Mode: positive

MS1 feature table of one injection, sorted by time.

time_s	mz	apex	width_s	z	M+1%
804	715.219	8.1e0	4	-	-
804	1023.450	1.9e1	4	-	-
804	1019.481	1.5e1	6	-	-
804	513.226	8.3e0	4	-	-
805	562.322	1.7e1	4	-	-
805	165.991	1.5e1	8	-	-
805	641.121	1.4e1	4	-	-
805	578.205	4.2e1	8	-	-
805	313.278	3.2e1	8	-	-
805	473.259	2.1e1	5	-	-
805	158.971	1.7e1	5	-	-
805	101.011	8.9e0	5	-	-
806	509.301	2.7e1	11	-	-
806	988.565	1.3e1	5	-	-
806	531.391	1.1e1	4	-	-
806	526.432	1.8e1	6	-	-
806	269.107	1.3e1	11	-	-
807	538.199	2.1e1	6	-	-
807	991.581	1.2e1	3	-	-
807	102.097	1.1e1	5	-	-
807	484.284	3.1e1	4	-	-
807	145.964	1.6e1	6	-	-
808	1021.476	3.4e1	11	-	-
808	509.291	2.6e1	5	-	-
808	580.224	2.5e1	6	-	-
808	186.988	2.1e1	3	-	-
808	137.970	1.0e1	3	-	-
808	304.983	3.4e1	9	-	-
808	113.968	1.7e1	8	-	-
808	336.330	1.3e1	4	-	-
808	641.149	1.1e1	4	-	-
809	101.076	1.9e1	9	-	-
809	1024.482	9.1e0	6	-	-
809	918.527	1.7e1	3	-	-
809	1121.416	1.0e1	9	-	-
810	512.237	2.6e1	13	-	-
810	291.123	2.1e1	6	-	-
810	491.181	2.0e1	5	-	-
810	117.968	1.2e1	8	-	-
810	1123.416	9.1e0	6	-	-
810	537.210	4.2e1	4	-	-
810	579.201	2.1e1	5	-	-
810	685.157	1.6e1	3	-	-
810	988.508	1.2e1	3	-	-
810	114.017	1.0e1	4	-	-
810	128.958	8.1e0	4	-	-
811	578.212	4.4e1	3	-	-
811	271.104	3.1e1	2	-	-
811	639.141	2.5e1	14	-	-
811	263.246	2.2e1	3	-	-
811	511.736	2.2e1	3	-	-
811	628.514	1.1e1	3	-	-
811	781.361	8.1e0	4	-	-
811	141.004	2.1e1	6	-	-
811	781.330	1.2e1	5	-	-
812	184.989	4.7e1	15	-	-
812	536.196	3.5e1	5	-	-
812	110.021	2.2e1	24	-	-
812	142.994	1.8e1	6	-	-
812	101.014	1.2e1	7	-	-
812	1023.463	2.9e1	6	-	-
812	291.621	2.3e1	7	-	-
812	449.251	1.4e1	6	-	-
813	511.241	4.6e1	15	-	-
813	582.214	1.6e1	5	-	-
813	158.966	1.0e1	3	-	-
813	417.258	3.9e1	5	-	-
813	144.985	9.5e0	4	-	-
813	537.706	8.5e0	5	-	-
814	537.199	3.7e1	11	-	-
814	271.107	4.1e1	7	-	-
814	141.987	3.1e1	4	-	-
815	184.994	4.7e1	5	-	-
815	223.997	1.8e1	5	-	-
815	917.520	3.1e1	5	-	-
816	111.526	4.5e1	22	-	-
816	186.985	2.1e1	5	-	-
816	467.278	1.9e1	3	-	-
816	685.139	1.9e1	10	-	-
817	537.209	4.6e1	6	-	-
817	100.016	1.6e1	12	-	-
817	284.919	1.3e1	8	-	-
817	421.365	1.2e1	6	-	-
817	687.124	1.0e1	5	-	-
817	128.959	9.1e0	7	-	-
817	578.203	3.3e1	4	-	-
817	117.965	9.1e0	3	-	-
818	141.001	3.2e1	12	-	-
818	536.204	3.2e1	3	-	-
818	142.997	1.5e1	6	-	-
819	113.021	3.0e1	43	-	-
819	624.214	1.0e1	9	-	-
819	713.211	9.1e0	4	-	-
819	917.530	1.8e1	4	-	-
819	102.132	9.1e0	5	-	-
819	117.969	9.1e0	3	-	-
820	443.348	2.1e1	4	-	-
820	137.976	9.6e0	6	-	-
821	417.251	4.9e1	11	-	-
821	243.891	2.8e1	3	-	-
821	457.253	1.2e1	7	-	-
822	505.264	5.5e1	3	-	-
822	277.225	3.9e1	4	-	-
822	113.024	2.2e1	4	-	-
823	244.898	1.0e1	6	-	-
823	144.980	1.1e1	5	-	-
823	702.531	8.1e0	3	-	-
824	245.893	2.1e1	3	-	-
824	101.512	1.0e1	4	-	-
824	466.450	9.1e0	5	-	-
824	290.623	1.8e1	3	-	-
824	399.311	1.7e1	8	-	-
824	556.452	9.8e0	7	-	-
825	223.998	2.5e1	17	-	-
825	113.019	3.1e1	13	-	-
825	156.997	8.8e0	10	-	-
826	113.971	2.1e1	7	-	-
826	607.266	3.5e1	5	-	-
826	512.435	2.5e1	6	-	-
826	263.247	2.0e1	7	-	-
826	790.615	1.4e1	3	-	-
826	751.541	9.1e0	6	-	-
827	186.985	2.9e1	7	-	-
827	540.460	1.4e1	4	-	-
827	286.921	1.0e1	4	-	-
828	524.382	5.1e1	8	-	-
828	141.000	3.5e1	9	-	-
828	284.919	1.6e1	5	-	-
829	143.964	4.7e1	9	-	-
829	115.969	2.7e1	19	-	-
829	280.274	2.4e1	6	-	-
829	438.390	2.4e1	6	-	-
830	111.525	5.2e1	46	-	-
830	142.992	1.9e1	7	-	-
830	185.984	8.5e0	3	-	-
831	154.973	1.6e1	5	-	-
831	284.923	1.4e1	3	-	-
831	407.343	1.2e1	3	-	-
831	102.104	9.6e0	4	-	-
831	408.378	2.2e1	8	-	-
831	117.964	8.1e0	5	-	-
832	101.013	1.0e1	8	-	-
832	100.969	1.1e1	5	-	-
832	102.130	9.1e0	3	-	-
833	243.896	4.2e1	9	-	-
833	245.896	1.9e1	4	-	-
833	435.265	1.0e1	4	-	-
834	385.309	1.3e1	5	-	-
834	658.528	1.2e1	5	-	-
834	140.960	8.3e0	5	-	-
834	102.097	1.1e1	3	-	-
835	186.987	3.0e1	9	-	-
835	101.017	1.2e1	5	-	-
836	263.246	2.0e1	5	-	-
836	113.967	1.5e1	7	-	-
837	141.992	2.5e1	5	-	-
838	113.022	2.6e1	6	-	-
838	101.513	1.0e1	10	-	-
838	125.971	1.0e1	8	-	-
838	448.258	3.3e1	5	-	-
838	554.484	8.1e0	3	-	-
839	575.418	1.1e1	7	-	-
839	337.285	3.2e1	9	-	-
839	115.973	2.4e1	10	-	-
839	138.984	1.5e1	9	-	-
839	578.218	1.3e1	3	-	-
841	149.029	1.0e1	6	-	-
841	101.014	1.0e1	15	-	-
841	338.293	9.0e0	4	-	-
842	570.468	1.3e1	3	-	-
842	496.425	1.1e1	3	-	-
842	141.000	4.4e1	10	-	-
842	245.888	1.8e1	7	-	-
843	186.984	2.9e1	4	-	-
843	145.961	2.6e1	5	-	-
843	271.104	2.4e1	3	-	-
844	158.977	1.1e1	4	-	-
844	541.200	2.9e1	5	-	-
844	110.024	2.2e1	16	-	-
844	421.370	8.1e0	5	-	-
845	112.522	3.3e1	69	-	-
845	570.473	1.6e1	3	-	-
845	639.123	1.4e1	4	-	-
845	449.268	1.9e1	3	-	-
845	466.421	1.6e1	7	-	-
845	790.600	1.2e1	8	-	-
846	101.075	2.5e1	14	-	-
846	506.275	1.4e1	4	-	-
846	417.254	2.5e1	4	-	-
846	355.288	1.2e1	4	-	-
847	165.996	1.5e1	7	-	-
847	552.565	8.1e0	4	-	-
848	639.170	2.1e1	6	-	-
848	443.344	1.6e1	5	-	-
848	113.967	1.1e1	11	-	-
848	182.972	3.6e1	4	-	-
848	333.167	2.9e1	7	-	-
848	614.500	1.6e1	3	-	-
848	1021.473	1.3e1	2	-	-
849	144.990	1.5e1	8	-	-
849	333.160	3.9e1	6	-	-
849	261.234	3.6e1	5	-	-
849	243.220	1.6e1	4	-	-
849	304.984	9.1e0	3	-	-
850	336.173	4.8e1	4	-	-
850	109.109	1.3e1	5	-	-
850	600.423	1.0e1	4	-	-
850	302.983	2.5e1	4	-	-
850	570.476	1.9e1	3	-	-
850	433.258	1.4e1	6	-	-
850	438.403	1.2e1	4	-	-
851	182.965	3.0e1	4	-	-
851	312.269	3.8e1	6	-	-
851	195.144	1.2e1	7	-	-
851	101.012	9.9e0	3	-	-
852	182.973	4.4e1	10	-	-
853	224.001	2.7e1	6	-	-
853	101.514	1.2e1	8	-	-
853	540.201	5.1e1	11	-	-
853	115.969	2.4e1	21	-	-
853	142.991	1.5e1	3	-	-
853	641.116	1.2e1	4	-	-
854	531.409	3.8e1	5	-	-
854	100.016	2.5e1	17	-	-
854	243.892	4.2e1	4	-	-
854	302.994	3.3e1	6	-	-
854	711.481	2.4e1	6	1	50
854	511.240	2.2e1	8	-	-
854	542.200	2.2e1	6	-	-
854	604.600	1.1e1	4	-	-
855	549.423	1.9e1	3	-	-
855	640.128	1.5e1	3	-	-
855	304.978	1.0e1	4	-	-
855	271.105	5.1e1	17	-	-
855	291.614	2.1e1	4	-	-
856	966.558	2.4e1	7	-	-
856	619.451	9.1e0	6	-	-
856	536.201	2.4e1	5	-	-
856	615.416	2.1e1	5	-	-
856	165.996	1.4e1	4	-	-
856	241.889	1.1e1	3	-	-
857	290.618	3.8e1	6	-	-
857	141.989	3.5e1	13	-	-
857	271.607	1.8e1	10	-	-
857	486.308	9.1e0	4	-	-
857	284.923	1.9e1	6	-	-
857	685.121	1.9e1	5	-	-
857	304.986	1.4e1	2	-	-
858	113.965	1.2e1	7	-	-
858	633.427	4.9e1	8	1	50
858	506.273	3.0e1	9	-	-
858	599.418	2.9e1	9	-	-
859	616.411	2.7e1	5	-	-
859	542.197	2.6e1	5	-	-
859	570.473	2.0e1	7	-	-
859	291.618	1.9e1	4	-	-
859	417.253	1.5e1	5	-	-
859	114.018	1.0e1	7	-	-
859	966.573	2.7e1	3	-	-
859	186.987	2.5e1	5	-	-
859	145.963	2.5e1	5	-	-
859	487.369	2.4e1	5	-	-
859	408.376	1.2e1	3	-	-
859	117.960	1.2e1	3	-	-
860	101.012	1.2e1	8	-	-
860	1021.468	1.8e1	5	-	-
860	100.012	1.6e1	5	-	-
860	292.127	1.2e1	5	-	-
861	312.274	3.0e1	4	-	-
861	443.345	2.8e1	7	-	-
861	536.194	1.8e1	5	-	-
861	100.514	5.5e1	6	-	-
861	966.555	2.3e1	4	-	-
861	291.115	1.0e1	4	-	-
861	144.993	9.6e0	8	-	-
862	543.204	2.5e1	5	-	-
862	1023.459	2.4e1	5	-	-
862	590.587	9.1e0	3	-	-
863	141.002	3.7e1	24	-	-
863	291.624	2.5e1	5	-	-
863	685.136	1.7e1	7	-	-
864	302.988	3.9e1	7	-	-
864	480.466	1.1e1	4	-	-
864	304.981	2.4e1	6	-	-
864	110.021	1.9e1	6	-	-
864	417.240	1.2e1	6	-	-
865	466.439	2.5e1	9	-	-
865	141.961	2.1e1	10	-	-
865	511.247	2.0e1	6	-	-
865	987.553	1.2e1	7	-	-
865	485.292	4.0e1	4	-	-
865	422.389	1.8e1	5	-	-
865	641.143	1.8e1	5	-	-
865	101.508	1.2e1	3	-	-
866	968.565	1.7e1	5	-	-
866	100.018	1.7e1	14	-	-
866	114.020	1.1e1	8	-	-
866	702.554	1.0e1	7	-	-
866	312.267	2.5e1	4	-	-
866	949.535	9.1e0	6	-	-
866	502.739	9.1e0	7	-	-
866	642.135	8.1e0	5	-	-
867	537.201	2.2e1	4	-	-
867	538.207	1.5e1	6	-	-
867	241.888	1.2e1	6	-	-
867	947.572	8.1e0	4	-	-
867	989.543	1.0e1	7	-	-
867	528.337	9.1e0	4	-	-
868	111.523	5.2e1	7	-	-
868	967.572	3.5e1	3	-	-
868	687.145	2.4e1	6	-	-
868	241.888	1.2e1	6	-	-
869	101.077	2.6e1	3	-	-
869	613.248	1.5e1	6	-	-
869	102.129	1.2e1	6	-	-
869	965.552	4.4e1	17	-	-
869	580.583	1.0e1	6	-	-
870	987.515	1.6e1	5	-	-
870	100.013	1.6e1	4	-	-
870	480.468	1.5e1	6	-	-
870	640.129	1.4e1	5	-	-
870	367.202	3.0e1	6	-	-
870	610.618	1.1e1	5	-	-
870	672.571	8.1e0	5	-	-
871	302.991	5.1e1	6	-	-
871	546.521	1.0e1	6	-	-
871	540.209	5.7e1	3	-	-
871	506.263	4.3e1	4	-	-
871	223.997	3.7e1	10	-	-
871	338.350	1.9e1	7	-	-
871	643.133	1.4e1	4	-	-
871	1025.507	1.2e1	8	-	-
872	507.282	5.5e1	6	-	-
872	510.511	1.7e1	6	-	-
872	101.511	1.4e1	8	-	-
872	536.516	9.1e0	7	-	-
872	243.892	4.2e1	16	-	-
872	511.734	1.3e1	9	-	-
873	290.618	3.8e1	9	-	-
873	112.523	3.2e1	24	-	-
873	580.213	2.2e1	4	-	-
873	542.207	3.1e1	8	-	-
873	578.207	2.5e1	5	-	-
873	304.987	2.5e1	5	-	-
873	536.195	1.9e1	5	-	-
873	165.998	1.4e1	4	-	-
874	967.561	4.3e1	5	1	48
874	1022.493	2.2e1	4	-	-
874	502.224	1.8e1	7	-	-
874	433.247	1.6e1	7	-	-
874	101.014	1.2e1	7	-	-
874	417.248	9.1e0	4	-	-
874	507.274	5.4e1	6	-	-
874	543.209	3.3e1	13	-	-
874	270.609	3.2e1	9	-	-
874	468.281	2.6e1	8	-	-
874	685.132	2.4e1	5	-	-
874	494.491	1.7e1	3	-	-
874	269.103	1.2e1	4	-	-
874	632.620	1.0e1	6	-	-
874	522.513	8.7e0	4	-	-
875	138.979	1.6e1	6	-	-
875	486.294	1.4e1	3	-	-
875	483.284	5.4e1	11	-	-
875	466.450	1.4e1	5	-	-
875	512.537	1.0e1	6	-	-
876	965.558	4.6e1	5	-	-
876	291.622	3.8e1	6	-	-
876	271.601	1.7e1	6	-	-
876	578.199	2.2e1	7	-	-
876	100.015	1.5e1	5	-	-
876	689.155	1.0e1	6	-	-
876	648.645	9.1e0	7	-	-
877	302.987	5.5e1	21	-	-
877	291.123	1.3e1	5	-	-
877	113.964	1.1e1	5	-	-
878	1023.482	2.8e1	6	-	-
878	582.230	1.6e1	3	-	-
878	158.970	8.1e0	4	-	-
878	438.393	8.1e0	4	-	-
878	584.492	1.8e1	4	-	-
878	532.506	1.2e1	8	-	-
879	182.975	3.4e1	6	-	-
879	506.260	2.9e1	5	-	-
879	270.603	2.0e1	4	-	-
879	538.208	1.5e1	8	-	-
879	511.744	1.1e1	4	-	-
879	111.525	4.7e1	14	-	-
879	640.127	1.4e1	6	-	-
879	594.611	1.2e1	6	-	-
879	1024.499	9.1e0	4	-	-
880	659.293	4.9e1	4	-	-
880	639.137	3.0e1	9	-	-
880	780.264	2.0e1	5	-	-
880	685.140	1.7e1	5	-	-
880	659.306	4.7e1	7	1	61
880	271.103	4.3e1	9	-	-
880	145.961	2.6e1	8	-	-
880	636.313	2.4e1	4	-	-
880	724.380	2.3e1	3	-	-
